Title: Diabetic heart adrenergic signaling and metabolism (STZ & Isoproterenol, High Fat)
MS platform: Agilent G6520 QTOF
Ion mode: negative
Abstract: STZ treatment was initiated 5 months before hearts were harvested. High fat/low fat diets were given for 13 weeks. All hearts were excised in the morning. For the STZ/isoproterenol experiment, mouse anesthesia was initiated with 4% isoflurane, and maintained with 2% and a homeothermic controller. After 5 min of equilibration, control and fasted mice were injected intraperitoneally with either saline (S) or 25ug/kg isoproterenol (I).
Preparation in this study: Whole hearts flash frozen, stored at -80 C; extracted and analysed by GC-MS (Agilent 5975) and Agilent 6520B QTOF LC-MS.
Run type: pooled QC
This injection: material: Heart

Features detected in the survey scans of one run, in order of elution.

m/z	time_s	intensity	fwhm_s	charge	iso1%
701.351	1605	9.1e2	18	-	-
619.320	1605	8.7e2	7	-	-
735.345	1605	8.3e2	24	-	-
268.893	1605	8.3e2	15	-	-
581.344	1606	1.4e3	21	-	-
475.279	1606	1.2e3	18	-	-
459.285	1606	1.2e3	17	-	-
501.251	1606	9.9e2	48	-	-
753.348	1606	9.8e2	19	1	58
700.356	1606	9.7e2	21	-	-
488.261	1606	9.4e2	9	-	-
938.969	1606	9.2e2	31	-	-
194.901	1607	2.7e3	67	-	-
727.344	1607	1.2e3	22	-	-
463.264	1607	9.3e2	18	-	-
433.278	1608	3.5e3	30	1	34
390.239	1608	1.1e3	14	-	-
697.324	1608	1.0e3	13	-	-
309.089	1608	9.2e2	20	-	-
663.323	1609	1.1e3	14	-	-
242.166	1609	8.3e2	17	-	-
407.263	1610	2.0e3	53	-	-
449.272	1610	1.3e3	54	-	-
157.115	1611	1.9e3	13	-	-
402.998	1611	1.1e3	13	-	-
390.235	1611	9.7e2	37	-	-
479.281	1611	8.3e2	7	-	-
563.239	1612	1.3e3	10	-	-
337.885	1612	9.3e2	31	-	-
611.297	1613	1.5e3	11	-	-
287.901	1613	1.0e3	5	-	-
566.266	1613	8.8e2	13	-	-
565.254	1614	2.3e3	13	-	-
509.119	1614	1.0e3	8	-	-
667.308	1614	8.9e2	24	-	-
679.197	1615	1.7e3	6	1	59
563.097	1615	1.1e3	7	-	-
393.018	1615	1.0e3	10	-	-
567.268	1616	4.0e3	11	1	35
335.175	1616	1.2e3	8	-	-
435.262	1616	1.0e3	25	-	-
591.275	1617	3.5e3	11	1	42
171.129	1617	2.2e3	14	-	-
667.298	1617	8.2e2	8	-	-
399.038	1618	2.4e3	19	1	41
306.061	1618	1.4e3	7	-	-
280.971	1618	1.4e3	14	-	-
327.215	1619	9.1e2	15	-	-
345.059	1620	2.6e3	10	-	-
697.290	1620	9.9e2	13	-	-
347.051	1620	8.8e2	11	-	-
400.037	1621	9.8e2	13	-	-
330.966	1622	1.7e3	11	-	-
581.338	1622	9.6e2	20	-	-
380.961	1623	2.7e3	8	-	-
444.958	1623	1.6e3	6	-	-
433.269	1624	2.4e3	6	-	-
330.903	1624	1.0e3	11	-	-
346.051	1624	8.7e2	12	-	-
110.997	1624	8.7e2	30	-	-
430.958	1625	3.5e3	8	-	-
227.190	1625	9.5e2	15	-	-
494.952	1626	1.4e3	9	-	-
435.263	1626	8.3e2	6	-	-
665.328	1627	8.4e2	13	-	-
480.953	1628	2.4e3	7	-	-
639.320	1628	2.2e3	18	-	-
199.161	1628	1.4e3	15	-	-
544.948	1628	1.4e3	7	-	-
247.031	1629	9.4e2	48	-	-
423.026	1630	9.0e2	16	-	-
530.949	1631	1.0e3	7	-	-
213.177	1631	8.6e2	11	-	-
409.221	1633	3.1e3	13	-	-
435.248	1634	1.1e3	7	-	-
353.185	1634	1.0e3	9	-	-
580.941	1634	8.6e2	10	-	-
596.301	1635	2.2e3	16	1	43
309.163	1635	1.6e3	10	1	22
297.142	1635	1.3e3	10	-	-
435.254	1635	1.2e3	15	-	-
385.046	1635	9.1e2	13	-	-
463.256	1635	8.9e2	6	-	-
777.264	1635	8.5e2	8	-	-
468.110	1636	9.4e2	11	-	-
383.050	1636	8.6e2	12	-	-
227.192	1637	3.8e3	10	1	23
279.151	1637	1.2e3	7	-	-
557.439	1637	1.0e3	24	-	-
520.094	1638	3.6e3	21	-	-
311.155	1639	4.5e3	8	1	17
253.206	1639	1.1e3	13	-	-
777.272	1639	1.0e3	12	-	-
241.207	1641	3.0e3	12	-	-
359.104	1641	3.0e3	14	1	37
303.220	1641	1.9e3	14	1	26
294.167	1641	1.1e3	9	-	-
523.082	1641	8.9e2	15	-	-
293.168	1642	4.6e3	9	-	-
327.220	1642	3.0e3	16	-	-
349.192	1642	9.5e2	9	-	-
925.486	1642	8.7e2	31	-	-
396.850	1642	8.7e2	12	-	-
461.248	1643	1.6e3	26	-	-
337.191	1643	1.3e3	10	-	-
307.183	1643	1.3e3	12	-	-
565.043	1643	1.0e3	18	-	-
599.293	1644	1.6e3	5	-	-
515.131	1644	1.2e3	11	-	-
381.218	1644	1.0e3	7	-	-
174.051	1644	9.3e2	51	-	-
487.262	1644	8.3e2	13	-	-
848.526	1645	1.2e3	12	-	-
329.237	1645	1.1e3	19	-	-
381.214	1645	1.1e3	8	-	-
260.907	1645	8.7e2	55	-	-
911.431	1646	8.4e2	8	2	72
923.477	1647	3.4e3	27	1	58
339.187	1647	2.3e3	10	-	-
579.059	1647	2.1e3	19	-	-
593.112	1647	1.1e3	18	-	-
351.205	1647	1.0e3	11	-	-
539.125	1647	8.5e2	16	-	-
409.223	1647	8.4e2	12	-	-
427.122	1648	1.9e3	14	1	39
581.054	1648	1.3e3	19	1	53
587.087	1648	9.7e2	15	-	-
569.079	1648	9.3e2	14	-	-
543.082	1649	4.5e3	16	1	44
393.227	1649	2.7e3	16	-	-
485.068	1649	1.9e3	16	-	-
524.266	1649	1.9e3	12	-	-
487.066	1649	1.8e3	16	1	35
560.457	1649	9.8e2	38	-	-
196.892	1649	8.5e2	6	-	-
321.198	1650	1.2e3	17	-	-
580.060	1650	1.1e3	12	-	-
395.235	1651	1.2e3	9	-	-
832.530	1651	1.0e3	14	-	-
269.236	1652	1.7e3	12	-	-
272.874	1654	1.7e3	11	-	-
396.851	1655	8.8e2	11	-	-
559.453	1657	2.2e3	40	-	-
196.895	1657	1.0e3	17	-	-
419.243	1657	8.8e2	28	-	-
653.074	1657	8.7e2	14	-	-
562.474	1657	8.6e2	35	-	-
623.329	1658	4.0e3	18	1	40
194.899	1658	3.1e3	56	-	-
380.963	1658	9.6e2	33	-	-
330.965	1658	9.2e2	29	-	-
247.035	1658	8.4e2	29	-	-
314.895	1658	8.3e2	21	-	-
309.267	1661	1.2e3	22	-	-
561.469	1662	1.7e3	44	-	-
938.973	1662	1.0e3	104	-	-
649.343	1663	1.2e3	18	1	42
866.547	1665	9.7e2	21	-	-
437.252	1666	9.5e2	21	-	-
487.265	1667	9.5e2	24	-	-
306.064	1669	9.9e2	25	-	-
793.527	1669	9.0e2	22	-	-
603.940	1670	1.6e3	202	-	-
311.156	1670	1.3e3	36	-	-
293.165	1670	1.3e3	13	-	-
479.159	1671	3.3e3	20	1	42
693.949	1671	8.3e2	96	-	-
713.163	1674	3.8e3	22	1	58
639.191	1675	1.2e3	13	-	-
584.341	1675	8.6e2	11	-	-
577.122	1676	1.0e3	5	-	-
660.180	1677	1.2e3	21	-	-
289.048	1677	9.5e2	35	-	-
770.484	1678	8.5e2	46	1	55
925.495	1679	1.4e3	29	-	-
134.887	1679	1.1e3	9	-	-
247.035	1679	9.8e2	24	-	-
579.121	1681	1.0e3	20	-	-
780.478	1681	8.7e2	31	-	-
846.516	1682	1.7e3	11	-	-
872.529	1682	1.3e3	39	-	-
520.093	1682	9.9e2	91	-	-
480.293	1685	1.5e3	25	-	-
776.128	1685	1.2e3	29	-	-
293.167	1686	1.1e3	38	-	-
846.510	1687	1.7e3	24	1	57
465.284	1687	1.3e3	15	-	-
577.117	1687	1.3e3	10	1	55
233.033	1687	8.2e2	18	-	-
773.128	1688	2.5e3	33	1	67
256.228	1688	1.2e3	10	-	-
776.122	1688	9.1e2	8	1	50
332.260	1689	1.1e3	5	-	-
575.100	1690	1.0e3	30	-	-
173.950	1690	9.0e2	49	-	-
959.944	1691	1.4e3	242	-	-
306.062	1691	8.3e2	6	-	-
775.127	1692	1.9e3	33	-	-
793.528	1692	8.9e2	49	-	-
589.150	1693	1.7e3	25	1	56
